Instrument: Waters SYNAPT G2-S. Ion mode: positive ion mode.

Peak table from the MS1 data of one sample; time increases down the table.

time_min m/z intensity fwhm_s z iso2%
5.14 188.128 7.7e2 8 - -
5.14 486.503 7.7e2 11 1 -
5.14 227.128 6.7e2 7 - -
5.14 138.055 5.6e2 6 - -
5.14 434.188 5.6e2 5 - -
5.14 576.978 5.4e2 7 - -
5.14 182.080 5.0e2 13 - -
5.14 330.059 4.8e2 5 - -
5.14 216.032 4.8e2 12 - -
5.14 684.205 4.6e2 8 - -
5.14 701.988 4.5e2 10 1 41
5.14 255.074 4.4e2 6 - -
5.16 248.149 2.4e3 9 1 -
5.16 414.005 2.1e3 11 1 -
5.16 213.099 2.0e3 6 - -
5.16 162.055 1.0e3 5 - -
5.16 288.984 8.8e2 11 - -
5.16 104.071 7.4e2 9 - -
5.16 789.051 7.2e2 9 - -
5.16 251.037 7.2e2 9 - -
5.16 262.038 5.5e2 11 - -
5.16 758.219 5.3e2 15 - -
5.16 811.029 4.9e2 7 - -
5.16 136.076 4.9e2 15 - -
5.18 163.978 1.2e3 11 - -
5.18 325.139 9.1e2 11 1 -
5.18 228.054 4.6e2 9 - -
5.19 539.020 1.5e3 10 - -
5.19 684.200 6.0e2 20 1 55
5.19 541.018 4.5e2 10 - -
5.21 240.054 1.1e3 12 - -
5.21 163.969 9.4e2 13 - -
5.21 376.051 6.6e2 9 - -
5.21 212.103 6.1e2 7 - -
5.21 204.136 4.5e2 8 - -
5.24 141.066 6.0e2 11 - -
5.24 398.032 5.5e2 10 - -
5.26 332.956 1.9e3 4 - -
5.26 148.004 9.3e2 5 - -
5.26 325.053 8.6e2 7 - -
5.26 705.376 4.4e2 4 - -
5.28 316.982 2.3e3 4 - -
5.28 349.966 2.1e3 3 - -
5.28 398.985 1.6e3 5 - -
5.28 304.300 1.3e3 4 - -
5.28 211.069 1.1e3 5 - -
5.28 513.972 9.7e2 5 - -
5.28 562.990 8.7e2 3 - -
5.28 190.025 6.7e2 3 - -
5.28 178.095 5.6e2 7 - -
5.28 239.101 5.2e2 4 - -
5.28 311.161 5.1e2 4 - -
5.30 262.982 1.6e3 7 - -
5.30 261.082 1.4e3 4 - -
5.30 162.014 9.2e2 4 - -
5.30 306.986 9.0e2 4 - -
5.30 514.534 7.7e2 9 - -
5.30 276.093 6.2e2 6 - -
5.30 300.946 6.1e2 5 - -
5.30 286.970 6.0e2 8 - -
5.30 431.969 5.2e2 6 - -
5.30 206.041 4.7e2 4 - -
5.31 120.966 2.2e3 9 - -
5.31 508.990 1.6e3 7 1 -
5.31 538.968 1.3e3 9 - -
5.31 366.975 1.2e3 10 - -
5.31 754.998 1.1e3 10 - -
5.31 672.997 8.6e2 9 - -
5.31 685.968 6.7e2 5 - -
5.31 736.971 6.0e2 10 - -
5.31 165.013 4.5e2 5 - -
5.31 725.067 4.5e2 13 - -
5.33 784.978 2.3e3 9 - -
5.33 677.977 1.7e3 11 - -
5.33 226.045 1.3e3 8 - -
5.33 590.993 9.6e2 9 - -
5.33 818.967 9.2e2 5 - -
5.33 813.992 7.4e2 7 - -
5.33 561.063 6.0e2 6 - -
5.33 842.958 4.8e2 10 - -
5.33 807.070 4.8e2 4 - -
5.35 595.974 2.1e3 14 1 -
5.35 620.970 1.7e3 14 - -
5.35 718.976 1.3e3 8 - -
5.35 643.065 8.7e2 12 - -
5.35 772.994 8.0e2 11 - -
5.35 500.992 7.7e2 11 - -
5.35 789.984 7.4e2 6 - -
5.35 690.991 5.5e2 5 - -
5.35 814.004 5.2e2 11 - -
5.35 218.087 5.2e2 10 - -
5.35 731.994 5.2e2 13 - -
5.35 490.961 4.6e2 12 - -
5.36 828.999 1.1e3 11 - -
5.36 800.979 9.7e2 8 - -
5.36 830.994 8.2e2 9 - -
5.36 456.965 6.9e2 7 - -
5.36 664.998 6.9e2 9 - -
5.36 596.473 6.4e2 6 2 -
5.36 593.329 6.0e2 19 - -
5.36 789.999 5.8e2 10 - -
5.36 654.964 5.2e2 11 - -
5.38 636.974 1.6e3 8 - -
5.38 761.516 1.3e3 7 - -
5.38 759.980 1.3e3 12 2 -
5.38 720.013 1.2e3 9 2 -
5.38 256.054 9.0e2 4 - -
5.38 678.475 6.7e2 7 - -
5.41 836.546 9.6e2 5 - -
5.41 764.020 7.7e2 9 - -
5.41 669.472 6.2e2 7 - -
5.41 418.989 5.6e2 10 - -
5.41 846.040 5.5e2 7 - -
5.41 753.014 4.9e2 6 - -
5.41 751.473 4.7e2 8 - -
5.43 324.041 2.1e3 5 - -
5.43 793.511 1.9e3 6 2 -
5.43 752.512 1.5e3 7 - -
5.43 570.050 1.5e3 6 - -
5.43 635.044 1.2e3 5 - -
5.43 256.067 9.6e2 6 - -
5.43 649.058 8.7e2 4 - -
5.43 842.504 8.2e2 5 - -
5.43 652.051 7.7e2 5 - -
5.43 403.050 7.5e2 5 - -
5.43 734.053 6.7e2 8 - -
5.43 799.049 5.8e2 7 - -
5.43 321.045 4.4e2 5 - -
5.44 185.959 1.4e3 4 - -
5.44 841.984 1.3e3 13 - -
5.44 349.965 1.3e3 4 - -
5.44 835.008 6.9e2 9 1 -
5.44 380.049 4.7e2 7 - -
5.46 185.030 2.0e3 6 - -
5.46 203.053 1.4e3 6 - -
5.46 767.967 1.2e3 4 - -
5.46 309.056 1.1e3 4 - -
5.46 603.962 1.1e3 5 - -
5.46 685.963 9.2e2 8 - -
5.46 628.470 9.2e2 6 - -
5.46 837.008 7.8e2 13 - -
5.46 785.987 6.2e2 11 - -
5.46 357.953 5.7e2 5 - -
5.48 702.974 2.5e3 4 1 -
5.48 292.959 2.3e3 5 - -
5.48 263.073 2.1e3 6 - -
5.48 397.057 1.4e3 4 - -
5.48 456.965 8.7e2 4 - -
5.48 374.963 8.4e2 8 - -
5.48 205.056 8.2e2 5 - -
5.48 349.037 7.5e2 6 - -
5.48 315.053 7.4e2 7 - -
5.48 202.056 6.8e2 9 - -
5.48 433.143 6.4e2 9 - -
5.48 329.119 5.6e2 3 - -
5.48 331.041 4.7e2 4 - -
5.50 248.149 2.2e3 5 - -
5.50 359.030 1.7e3 4 - -
5.50 119.007 1.2e3 3 - -
5.50 177.014 1.1e3 3 - -
5.50 226.144 1.1e3 6 - -
5.50 370.051 9.3e2 5 - -
5.50 271.061 9.1e2 5 - -
5.50 270.131 7.1e2 5 - -
5.50 379.121 6.2e2 6 - -
5.50 276.092 5.9e2 7 - -
5.50 481.150 5.9e2 8 - -
5.50 300.946 5.2e2 4 - -
5.50 253.050 5.1e2 6 - -
5.50 201.024 4.9e2 12 - -
5.51 218.052 1.1e3 9 - -
5.51 248.098 9.7e2 7 - -
5.51 511.041 8.9e2 5 - -
5.51 489.143 7.1e2 6 - -
5.51 295.126 5.7e2 5 - -
5.51 210.998 5.4e2 6 - -
5.51 289.113 5.0e2 9 - -
5.51 383.039 4.6e2 6 - -
5.53 467.163 2.2e3 5 - -
5.53 242.051 1.7e3 9 - -
5.53 251.137 1.6e3 11 - -
5.53 239.139 1.1e3 3 - -
5.53 134.097 9.8e2 4 - -
5.53 317.109 8.7e2 6 - -
5.53 144.047 8.7e2 12 - -
5.53 299.071 6.3e2 5 - -
5.53 195.996 5.6e2 7 - -
5.53 144.928 5.4e2 7 - -
5.53 277.998 5.2e2 4 - -
5.53 206.041 4.7e2 9 - -
5.55 141.066 2.4e3 5 - -
5.55 219.035 2.3e3 9 - -
5.55 174.014 1.6e3 6 - -
5.55 158.019 1.1e3 8 - -
5.55 331.124 8.8e2 6 - -
5.55 267.111 7.9e2 8 - -
5.55 338.020 7.6e2 6 - -
5.55 423.198 4.4e2 13 - -
5.56 174.087 1.2e3 15 - -
5.56 180.990 1.0e3 8 - -
